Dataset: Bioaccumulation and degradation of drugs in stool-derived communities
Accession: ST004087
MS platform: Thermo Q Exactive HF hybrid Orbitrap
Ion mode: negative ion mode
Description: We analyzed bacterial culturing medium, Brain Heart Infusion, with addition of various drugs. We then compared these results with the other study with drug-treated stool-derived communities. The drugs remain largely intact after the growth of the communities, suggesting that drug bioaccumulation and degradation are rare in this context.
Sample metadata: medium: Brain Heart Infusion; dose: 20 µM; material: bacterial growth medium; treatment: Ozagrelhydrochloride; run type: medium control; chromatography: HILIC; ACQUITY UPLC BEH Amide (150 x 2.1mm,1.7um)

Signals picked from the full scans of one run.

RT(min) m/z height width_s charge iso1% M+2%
2.48 134.894 3.1e5 2 - - -
2.48 214.976 3.0e5 3 - - -
2.48 501.200 2.8e5 2 - - -
2.48 144.077 2.6e5 2 - - -
2.48 470.262 2.4e5 2 - - -
2.48 114.933 2.3e5 3 - - -
2.48 409.246 2.1e5 4 - - -
2.48 217.083 2.0e5 2 - - -
2.48 364.011 1.8e5 2 - - -
2.48 194.905 1.7e5 2 - - -
2.48 105.018 1.6e5 3 - - -
2.48 249.019 1.4e5 4 - - -
2.48 447.225 1.4e5 2 - - -
2.48 221.093 1.4e6 3 1 14 -
2.48 365.120 8.4e5 2 - - -
2.48 409.147 7.1e5 1 - - -
2.48 305.081 6.7e5 1 - - -
2.48 508.109 6.4e5 2 - - -
2.48 201.957 5.0e5 3 - - -
2.48 401.157 4.7e5 2 - - -
2.48 284.162 3.5e5 2 - - -
2.48 657.326 2.9e5 3 1 30 -
2.48 88.040 2.8e5 2 - - -
2.48 118.923 2.6e5 2 - - -
2.48 236.093 2.3e5 2 - - -
2.48 314.136 2.2e5 5 - - -
2.48 224.067 2.1e5 2 - - -
2.48 444.247 2.1e5 2 - - -
2.48 278.981 1.8e5 2 - - -
2.48 488.273 1.7e5 2 - - -
2.48 400.220 1.4e5 2 - - -
2.48 170.045 1.4e5 2 - - -
2.48 385.173 1.4e5 4 - - -
2.48 118.926 1.3e5 3 - - -
2.49 393.188 1.3e6 2 - - -
2.49 101.024 8.3e5 5 - - -
2.49 116.920 7.7e5 2 - - -
2.49 297.070 6.0e5 2 - - -
2.49 132.923 4.8e5 2 - - -
2.49 333.130 2.6e5 3 - - -
2.49 260.104 2.5e5 2 - - -
2.49 131.045 1.4e5 2 - - -
2.50 129.936 6.8e5 3 - - -
2.50 99.925 5.4e5 9 - - -
2.50 187.022 4.3e5 3 - - -
2.50 179.098 2.6e5 3 - - -
2.50 252.099 2.3e5 2 - - -
2.50 179.010 2.1e5 4 - - -
2.50 261.979 1.9e5 4 - - -
2.50 174.926 1.8e5 3 - - -
2.50 142.928 2.5e5 3 - - -
2.50 266.088 2.2e5 3 - - -
2.51 269.112 6.1e5 5 - - -
2.51 326.125 2.3e5 4 - - -
2.51 289.081 2.1e5 3 - - -
2.51 133.923 2.1e5 5 - - -
2.51 100.951 1.8e5 5 - - -
2.51 115.942 1.7e5 5 - - -
2.51 281.112 1.5e5 3 - - -
2.51 723.967 1.5e5 2 - - -
2.52 724.874 1.5e6 3 1 12 5
2.52 792.861 8.0e5 3 - - -
2.52 267.060 7.9e5 2 1 13 -
2.52 860.849 5.4e5 3 1 17 -
2.52 758.867 4.9e5 3 - - -
2.52 690.880 4.8e5 3 - - -
2.52 384.029 3.6e5 2 - - -
2.52 826.855 3.6e5 3 - - -
2.52 622.892 2.8e5 3 - - -
2.52 215.997 2.1e5 4 - - -
2.52 894.842 1.5e5 3 - - -
2.52 691.381 1.4e5 2 - - -
2.53 248.054 1.4e6 2 1 12 -
2.53 316.042 8.6e5 2 1 20 -
2.53 335.048 3.4e5 2 - - -
2.53 102.956 3.3e5 4 - - -
2.53 452.017 2.4e5 2 - - -
2.53 523.253 2.3e5 3 - - -
2.53 403.035 2.0e5 2 - - -
2.53 112.648 1.5e5 2 - - -
2.53 212.115 1.4e5 2 - - -
2.53 62.241 1.3e5 3 - - -
2.53 184.059 4.4e5 2 - - -
2.53 337.100 2.6e5 4 - - -
2.53 367.110 2.4e5 3 - - -
2.53 228.049 1.8e5 3 - - -
2.53 84.990 1.7e5 4 - - -
2.53 725.376 1.7e5 3 2 110 -
2.54 299.123 4.7e5 3 - - -
2.54 391.071 3.3e5 2 - - -
2.55 323.084 5.7e5 2 - - -
2.55 495.190 1.7e5 2 - - -
2.55 172.007 1.6e5 3 - - -
2.55 160.061 1.2e6 5 - - -
2.55 101.933 9.0e5 7 - - -
2.55 113.925 5.3e5 3 - - -
2.55 145.923 5.3e5 4 1 15 -
2.55 671.936 4.2e5 2 - - -
2.55 98.938 3.7e5 7 - - -
2.55 117.918 3.4e5 4 - - -
2.55 370.162 3.4e5 4 - - -
2.55 272.162 2.7e5 4 - - -
2.55 739.923 2.5e5 2 - - -
2.55 102.931 2.1e5 5 - - -
2.55 360.128 2.1e5 2 - - -
2.55 543.169 2.0e5 2 - - -
2.55 353.094 1.8e5 3 - - -
2.55 807.911 1.5e5 2 - - -
2.55 521.186 1.5e5 2 - - -
2.55 378.128 1.5e5 2 - - -
2.55 287.068 1.4e5 3 - - -
2.55 732.399 1.4e5 2 - - -
2.56 331.998 1.4e6 3 1 9 -
2.56 506.237 1.1e6 3 1 29 -
2.56 399.985 1.0e6 2 1 11 -
2.56 128.060 9.7e5 2 - - -
2.56 467.973 7.0e5 2 1 13 -
2.56 473.208 5.8e5 4 1 28 -
2.56 535.960 4.6e5 2 - - -
2.56 603.948 4.2e5 2 - - -
2.56 316.188 3.5e5 4 - - -
2.56 475.181 3.5e5 3 - - -
2.56 201.981 2.9e5 2 - - -
2.56 129.936 2.1e5 7 - - -
2.56 146.082 2.0e5 6 - - -
2.56 156.077 2.0e5 3 - - -
2.56 270.146 2.0e5 3 - - -
2.56 574.225 1.9e5 2 - - -
2.56 296.135 1.4e5 4 - - -
2.56 326.135 1.3e5 3 - - -
2.56 146.921 1.3e5 5 - - -
2.57 227.077 1.2e6 2 1 10 -
2.57 219.081 9.6e5 3 - - -
2.57 499.205 5.0e5 3 - - -
2.57 223.083 3.7e5 4 - - -
2.57 443.179 2.4e5 3 - - -
2.57 569.258 2.4e5 3 - - -
2.57 209.066 2.2e5 2 - - -
2.57 297.070 2.1e5 3 - - -
2.57 338.133 1.9e5 2 - - -
2.57 489.236 1.5e5 3 - - -
2.57 342.131 1.3e5 2 - - -
2.57 356.147 5.5e5 4 - - -
2.57 415.035 3.9e5 2 - - -
2.57 285.107 3.6e5 5 - - -
2.57 483.022 3.0e5 2 - - -
2.57 358.199 3.0e5 3 - - -
2.57 305.018 2.6e5 2 - - -
2.57 551.010 2.5e5 2 - - -
2.57 349.125 2.0e5 2 - - -
2.57 171.040 2.0e5 3 - - -
2.57 188.106 1.4e5 2 - - -
2.58 299.098 1.3e6 2 - - -
2.58 131.034 1.0e6 3 - - -
2.58 124.007 8.6e5 3 - - -
2.58 284.162 7.8e5 3 - - -
2.58 381.188 7.8e5 2 - - -
2.58 411.199 7.5e5 2 - - -
2.58 347.047 7.3e5 2 - - -
2.58 602.284 6.4e5 2 1 34 -
2.58 114.055 4.2e5 4 - - -
2.58 127.628 3.6e5 2 - - -
2.58 128.443 3.5e5 2 - - -
2.58 399.144 3.2e5 2 - - -
2.58 95.013 3.0e5 4 - - -
2.59 292.140 1.5e6 3 1 12 -
2.59 251.104 1.4e6 2 - - -
2.59 385.210 1.3e6 2 1 20 -
2.59 77.024 1.0e6 2 - - -
2.59 77.026 1.0e6 1 - - -
2.59 346.162 8.3e5 2 - - -
2.59 129.032 7.9e5 2 - - -
2.59 144.029 7.9e5 2 - - -
2.59 338.110 7.6e5 2 - - -
2.59 132.029 6.6e5 2 - - -
2.59 170.045 6.4e5 2 - - -
2.59 173.056 6.1e5 2 - - -
2.59 371.266 4.6e5 3 - - -
2.59 201.051 4.5e5 2 - - -
2.59 242.078 3.9e5 3 - - -
2.59 202.108 3.6e5 2 - - -
2.59 369.214 3.2e5 2 - - -
2.59 421.183 2.7e5 1 - - -
2.59 217.083 2.4e5 2 - - -
2.59 262.093 2.3e5 2 - - -
2.59 357.214 2.3e5 2 - - -
2.59 327.131 2.3e5 4 - - -
2.59 167.020 2.1e5 2 - - -
2.59 278.115 1.5e5 2 - - -
2.59 249.092 1.5e6 2 1 29 -
2.59 301.152 1.5e6 2 1 11 -
2.59 440.252 1.4e6 2 1 26 -
2.59 354.131 1.2e6 2 - - -
2.59 205.065 1.1e6 3 - - -
2.59 279.099 1.1e6 2 - - -
2.59 216.051 1.0e6 1 - - -
2.59 188.056 1.0e6 2 - - -
2.59 583.310 1.0e6 3 1 30 -
2.59 115.003 1.0e6 2 - - -
2.59 332.183 8.7e5 2 - - -
